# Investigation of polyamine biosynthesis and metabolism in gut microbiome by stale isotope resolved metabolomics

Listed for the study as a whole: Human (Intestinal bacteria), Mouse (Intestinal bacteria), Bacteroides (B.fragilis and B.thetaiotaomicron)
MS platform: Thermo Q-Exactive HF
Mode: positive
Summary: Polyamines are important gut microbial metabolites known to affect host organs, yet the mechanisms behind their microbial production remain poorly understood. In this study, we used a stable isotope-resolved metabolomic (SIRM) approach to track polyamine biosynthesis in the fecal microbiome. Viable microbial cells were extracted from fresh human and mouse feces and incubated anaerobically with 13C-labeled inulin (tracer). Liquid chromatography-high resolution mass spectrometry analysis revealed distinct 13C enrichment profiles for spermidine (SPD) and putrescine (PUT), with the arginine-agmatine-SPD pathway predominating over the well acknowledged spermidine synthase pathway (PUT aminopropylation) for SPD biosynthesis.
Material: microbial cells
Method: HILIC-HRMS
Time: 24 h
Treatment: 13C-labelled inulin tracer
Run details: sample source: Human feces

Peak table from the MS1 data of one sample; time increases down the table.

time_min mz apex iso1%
1.65 387.9903 2.1e5 -
1.65 344.8245 1.6e5 -
1.66 359.7333 3.0e5 -
1.66 430.2779 2.4e5 -
1.66 344.4231 2.2e5 -
1.66 401.2594 1.9e5 -
1.66 577.5018 4.3e5 -
1.66 422.5920 3.1e5 61
1.66 479.3090 2.0e5 57
1.66 578.5122 2.0e5 32
1.66 417.9201 1.6e5 -
1.66 426.3211 1.5e5 -
1.66 381.7469 1.3e5 -
1.67 412.3053 2.7e5 49
1.67 388.2413 2.3e5 -
1.67 344.6237 2.1e5 -
1.67 401.0588 1.8e5 -
1.67 385.2505 1.5e5 -
1.67 317.1960 1.5e5 47
1.67 458.7850 1.3e5 -
1.70 288.9389 1.4e5 -
1.70 288.6880 2.6e5 -
1.70 323.5275 2.0e5 44
1.70 498.8034 1.7e5 -
1.70 359.9840 1.5e5 -
1.71 576.4982 1.2e6 -
1.71 568.4567 8.2e5 -
1.71 334.4785 2.7e5 37
1.71 478.9745 2.2e5 -
1.71 292.1919 2.1e5 34
1.71 430.5280 1.8e5 -
1.71 654.3312 1.5e5 -
1.71 575.4866 1.4e5 -
1.71 433.7819 1.4e5 -
1.71 492.2976 1.3e5 -
1.71 389.2534 4.9e5 72
1.71 483.6466 1.9e5 67
1.72 328.1995 3.3e5 57
1.72 363.2372 2.8e5 -
1.72 334.7292 2.1e5 -
1.72 427.2643 2.1e5 65
1.72 292.4428 2.0e5 -
1.72 263.6840 1.6e5 -
1.72 351.2428 3.7e5 69
1.72 362.9864 2.9e5 37
1.72 290.5234 2.7e5 -
1.73 434.7797 5.3e5 52
1.73 384.5815 4.8e5 65
1.73 357.7159 4.4e5 22
1.73 441.7874 4.2e5 42
1.73 294.8608 4.0e5 61
1.73 350.7081 3.4e5 -
1.73 491.7957 2.4e5 26
1.73 332.8712 2.2e5 52
1.73 405.2733 1.7e5 65
1.74 680.4795 1.5e6 44
1.74 540.4256 1.4e6 34
1.74 485.2894 8.6e5 28
1.74 663.4527 7.6e5 44
1.74 764.5731 5.9e5 52
1.74 536.1651 5.9e5 47
1.74 492.3234 4.7e5 31
1.74 574.4826 4.2e5 -
1.74 462.1463 4.0e5 -
1.74 530.3475 3.7e5 43
1.74 569.4600 3.1e5 -
1.74 610.1835 2.1e5 55
1.74 557.4572 2.0e5 -
1.74 209.1535 1.9e5 -
1.74 445.6359 1.8e5 70
1.74 583.3768 1.4e5 -
1.74 405.5240 1.6e5 -
1.75 357.2142 9.5e5 -
1.75 350.2064 9.1e5 11
1.75 290.1889 6.0e5 -
1.75 256.8502 2.6e5 -
1.75 372.2195 1.9e5 -
1.75 463.1464 1.8e5 -
1.78 503.3194 1.0e6 -
1.78 226.1799 9.2e5 -
1.78 575.4663 3.8e5 -
1.78 244.1905 3.3e5 14
1.78 592.4930 2.7e5 31
1.78 577.4811 1.6e5 -
1.78 610.5035 1.5e5 -
1.78 228.1956 5.9e5 -
1.78 559.4723 1.3e5 -
1.79 279.2316 8.5e5 21
1.79 576.4704 1.4e5 -
1.83 554.4414 2.7e5 57
1.83 265.2525 1.5e5 -
1.83 227.1832 1.4e5 -
1.83 293.1906 2.1e6 36
1.83 283.2629 8.5e5 -
1.83 343.2840 5.3e5 -
1.83 343.1987 4.1e5 -
1.83 365.2119 2.1e5 43
1.83 310.3102 1.7e5 -
1.83 322.1934 1.5e5 -
1.84 519.4043 3.2e5 -
1.84 508.3995 2.6e5 -
1.84 573.4511 2.0e5 -
1.84 536.4309 1.7e5 -
1.84 336.3256 1.6e5 30
1.84 521.4207 1.4e5 37
1.87 537.4147 2.1e5 -
1.89 474.2332 3.4e5 -
1.89 343.7003 1.7e5 -
1.89 552.4257 1.5e5 -
1.90 102.1315 3.7e5 -
1.90 102.1560 1.7e5 -
1.91 316.2843 3.0e5 28
1.91 223.1691 2.8e5 -
1.91 251.2002 2.5e5 -
1.91 526.4103 2.1e5 36
1.91 277.2160 1.9e5 -
1.91 517.3887 1.5e5 -
1.92 297.2422 2.8e5 -
1.92 315.2039 2.6e5 -
1.92 300.2611 1.8e5 -
1.92 284.2663 1.8e5 -
1.92 535.3992 1.4e5 -
1.92 469.2923 1.3e5 -
1.92 528.4266 1.3e5 -
1.93 418.2331 1.8e5 -
1.95 412.1455 1.3e5 -
1.96 271.2265 5.2e5 -
1.96 325.2370 2.0e5 -
1.96 311.1850 2.0e6 -
1.96 299.2578 7.2e5 -
1.96 344.2066 6.9e5 -
1.96 328.2115 6.0e5 -
1.96 491.3729 3.2e5 -
1.96 551.2937 3.1e5 -
1.96 585.3744 2.6e5 -
1.96 295.2266 2.6e5 25
1.96 798.5481 2.4e5 -
1.96 309.1694 1.8e5 -
1.96 509.3834 1.8e5 -
1.96 288.2895 1.7e5 -
1.96 457.3384 1.6e5 -
1.96 445.2442 1.6e5 50
1.96 313.2370 1.5e5 -
1.96 443.3230 1.5e5 -
1.96 463.3415 1.3e5 -
1.97 239.1276 3.5e5 -
1.97 392.2539 3.3e5 -
1.97 812.5638 2.7e5 -
1.97 336.1568 2.2e5 27
1.97 288.1439 1.9e5 -
1.97 305.1704 4.0e5 -
1.97 295.1894 3.9e5 -
1.99 358.2695 7.2e5 22
1.99 312.1883 3.9e5 -
1.99 102.1316 2.4e5 -
1.99 288.1802 1.9e5 -
1.99 329.2147 1.5e5 -
1.99 267.1952 1.4e5 -
1.99 257.1846 1.4e5 -
2.00 460.2536 6.3e5 22
2.00 550.7921 5.0e5 -
2.00 446.2379 3.0e5 23
2.00 246.1520 2.7e5 -
2.00 552.3752 2.1e5 32
2.00 406.2947 1.7e5 -
2.00 429.3075 1.4e5 -
2.02 300.1985 1.6e6 28
2.02 562.8209 5.4e5 -
2.02 331.2045 4.1e5 -
2.02 300.2165 4.0e5 18
2.02 384.7717 3.8e5 -
2.02 195.1379 3.4e5 -
2.02 378.2383 3.0e5 -
2.02 345.2575 2.7e5 31
2.02 551.7957 1.7e5 -
2.02 330.1907 1.7e5 -
2.02 125.0962 1.6e5 -
2.02 215.1640 1.6e5 -
2.02 316.1753 1.6e5 -
2.02 345.2207 1.6e5 -
2.02 654.3311 1.4e5 -
2.02 723.3631 1.3e5 -
2.02 123.1169 1.3e5 -
2.05 530.3476 3.4e5 38
2.05 462.2118 3.2e5 20
2.05 434.3473 2.6e5 25
2.05 332.2068 1.5e5 -
2.05 540.8098 1.5e5 39
2.05 360.2377 1.4e5 -
2.05 445.3020 1.3e5 -
2.05 485.2894 1.4e6 33
2.05 326.7047 1.4e6 31
2.05 344.2540 1.3e6 -
2.05 430.2433 1.2e6 25
2.05 243.1827 9.8e5 -
2.05 376.2230 9.1e5 25
2.05 391.2839 8.8e5 26
2.05 689.4336 8.5e5 32
2.05 460.2691 8.5e5 27
2.05 491.2862 7.7e5 28
2.05 224.0627 6.9e5 -
2.05 330.2383 6.7e5 15
2.05 520.3325 5.4e5 30
2.05 478.2981 5.4e5 29
2.05 204.1052 4.6e5 -
2.05 516.3317 4.0e5 30
2.05 376.2586 4.0e5 -
2.05 119.0857 3.9e5 -
2.05 360.2017 3.8e5 -
2.05 362.2100 3.8e5 23
2.05 674.3839 3.8e5 25
2.05 477.3794 3.7e5 30
2.05 805.3900 3.7e5 39
2.05 563.3225 3.6e5 -
2.05 408.3106 3.3e5 25
2.05 564.3585 3.2e5 32
2.05 271.1776 3.0e5 -
2.05 308.1337 2.9e5 -
2.05 752.9216 2.7e5 92
2.05 427.2913 2.7e5 -
2.05 473.2765 2.6e5 -
2.05 399.3101 2.5e5 -
2.05 330.2272 2.5e5 -
2.05 297.0822 2.5e5 -
2.05 505.3017 2.3e5 33
2.05 281.1380 2.1e5 -
2.05 385.2733 1.9e5 -
2.05 123.0805 1.9e5 -
2.05 476.3580 1.8e5 31
2.05 440.2768 1.7e5 -
2.05 408.2490 1.7e5 -
2.05 410.3263 1.7e5 -
2.05 300.1807 1.6e5 -
2.05 608.3850 1.6e5 -
2.05 417.3208 1.6e5 -
2.05 505.2113 1.5e5 -
2.05 599.3912 1.5e5 -
2.05 454.2927 1.5e5 -
2.05 595.3489 1.4e5 -
2.05 401.2755 1.3e5 -
2.05 488.3000 1.3e5 -
2.06 313.1545 2.7e5 36
2.06 510.3284 1.9e5 -
2.06 419.2313 1.8e5 -
2.06 216.1593 1.3e5 -
2.07 540.3083 2.0e5 29
2.07 286.1648 1.3e5 -
2.08 279.1701 1.8e6 18
2.08 476.3064 8.8e5 22
2.08 439.2911 3.8e5 27
2.08 659.3895 1.5e5 -
2.09 432.2795 1.1e6 20
2.10 316.2227 8.2e5 16
2.10 346.2220 2.3e5 -
2.10 576.3502 7.3e5 32
2.10 348.1951 2.2e5 -
2.10 444.2808 2.1e5 -
2.10 399.2598 1.8e5 -
2.10 821.4400 1.8e5 -
2.10 641.8210 1.8e5 -
2.11 385.2442 1.7e6 18
2.11 388.2537 1.3e6 19
2.11 530.2972 1.1e6 -
2.11 758.4075 5.9e5 -
2.11 475.2220 5.1e5 17
2.11 366.2020 4.9e5 -
2.11 562.2902 4.8e5 31
2.11 344.1813 4.6e5 -
2.11 343.1973 4.0e5 -
2.11 461.2423 3.5e5 -
2.11 604.2969 3.2e5 39
2.11 675.3530 3.0e5 33
2.11 526.2615 2.9e5 -
2.11 342.2385 2.8e5 -
2.11 553.3342 2.6e5 40
2.11 346.2333 2.4e5 -
2.11 576.8023 2.1e5 -
2.11 361.2075 2.0e5 -
2.11 322.1761 2.0e5 -
2.11 336.1917 1.9e5 -
2.11 446.2602 1.7e5 -
2.11 329.2261 1.6e5 -
2.11 588.3009 1.6e5 -
2.11 403.2173 1.6e5 -
2.11 684.3918 1.5e5 -
2.11 397.2075 1.5e5 -
2.11 603.3118 1.5e5 -
2.11 454.2352 1.4e5 -
2.11 561.2871 1.4e5 -
2.11 236.1869 1.3e5 -
2.11 428.2500 5.3e5 -
2.11 272.1602 2.8e5 -
2.11 470.2970 2.6e5 -
2.11 266.1584 1.9e5 -
2.11 360.2120 1.9e5 -
2.11 645.3275 1.7e5 -
2.11 403.2547 1.4e5 -
2.11 680.3539 1.3e5 -
2.11 474.2551 1.3e5 -
2.11 555.8148 1.3e5 -
2.12 303.1658 3.5e5 -
2.12 86.0970 3.3e5 -
2.12 371.2283 1.4e5 -
2.13 217.1545 2.1e6 11
2.13 366.2133 2.0e6 18
2.13 210.0704 1.8e6 5
2.13 265.1544 1.3e6 -
2.13 269.1606 1.2e6 13
2.13 332.2175 1.1e6 15
2.13 344.2276 1.1e6 16
2.13 326.2071 1.1e6 -
2.13 208.0637 1.0e6 17
2.13 288.1915 9.6e5 15
2.13 331.1972 9.6e5 12
2.13 347.1921 9.2e5 -
2.13 247.1286 8.7e5 -
2.13 674.3499 8.5e5 -
2.13 328.2227 8.4e5 -
2.13 345.2129 8.1e5 -
2.13 249.1265 8.0e5 16
2.13 227.1024 8.0e5 12
2.13 508.2514 7.7e5 24
2.13 290.1708 7.6e5 -
2.13 302.2070 7.5e5 -
2.13 397.2192 7.5e5 19
2.13 237.1231 7.2e5 17
2.13 359.2286 7.1e5 13
2.13 243.1337 6.7e5 -
2.13 318.2020 6.0e5 17
2.13 286.1759 5.7e5 -
2.13 221.0953 5.7e5 15
2.13 444.2450 5.3e5 -
2.13 312.1915 5.2e5 -
2.13 317.1817 5.1e5 -
2.13 360.1925 5.0e5 -
2.13 304.1866 4.9e5 -
2.13 491.2498 4.4e5 36
2.13 316.1865 4.4e5 -
2.13 373.2442 4.4e5 -
2.13 274.1759 4.3e5 -
2.13 374.6882 4.3e5 69
2.13 176.0739 4.3e5 -
2.13 389.2391 4.2e5 -
2.13 281.1495 4.2e5 -
2.13 402.2121 4.1e5 -
2.13 276.1552 4.1e5 -
2.13 280.1042 4.0e5 -
2.13 235.1835 4.0e5 -
2.13 320.1812 3.9e5 -
2.13 496.2762 3.8e5 -
2.13 232.1290 3.5e5 -
2.13 531.3000 3.4e5 -
2.13 389.2028 3.4e5 -
2.13 576.3018 3.4e5 27
2.13 334.1969 3.2e5 -
2.13 267.1337 3.2e5 -
2.13 318.1658 3.1e5 -
2.13 276.1262 3.1e5 -
2.13 297.1264 3.1e5 -
2.13 402.2339 3.1e5 -
2.13 748.3690 3.0e5 42
2.13 332.1812 3.0e5 -
2.13 730.3578 3.0e5 55
2.13 375.2233 2.9e5 -
2.13 306.1657 2.9e5 -
2.13 759.4106 2.8e5 -
2.13 255.1450 2.8e5 -
2.13 120.0810 2.8e5 -
2.13 206.1490 2.8e5 -
2.13 568.8372 2.7e5 58
2.13 334.1793 2.7e5 -
2.13 555.2443 2.7e5 -
2.13 222.1438 2.5e5 -
2.13 525.3395 2.4e5 -
2.13 361.1715 2.4e5 -
2.13 387.2235 2.4e5 -
2.13 330.1656 2.4e5 -
2.13 262.1396 2.3e5 -
2.13 223.1075 2.2e5 -
2.13 333.1764 2.2e5 -
2.13 319.1609 2.2e5 -
2.13 237.0902 2.2e5 -
2.13 340.1975 2.2e5 -
2.13 352.1867 2.1e5 -
2.13 312.1663 2.0e5 -
2.13 251.1060 2.0e5 -
2.13 659.3386 1.9e5 -
2.13 643.3587 1.9e5 -
2.13 501.2671 1.9e5 -
2.13 236.1594 1.9e5 -
2.13 560.2913 1.8e5 -
2.13 263.1733 1.8e5 -
2.13 376.1879 1.7e5 -
2.13 201.1232 1.7e5 -
2.13 350.1736 1.7e5 -
2.13 248.1238 1.7e5 -
2.13 440.2501 1.7e5 -
2.13 304.1502 1.7e5 -
2.13 485.3080 1.7e5 -
2.13 378.2020 1.6e5 -
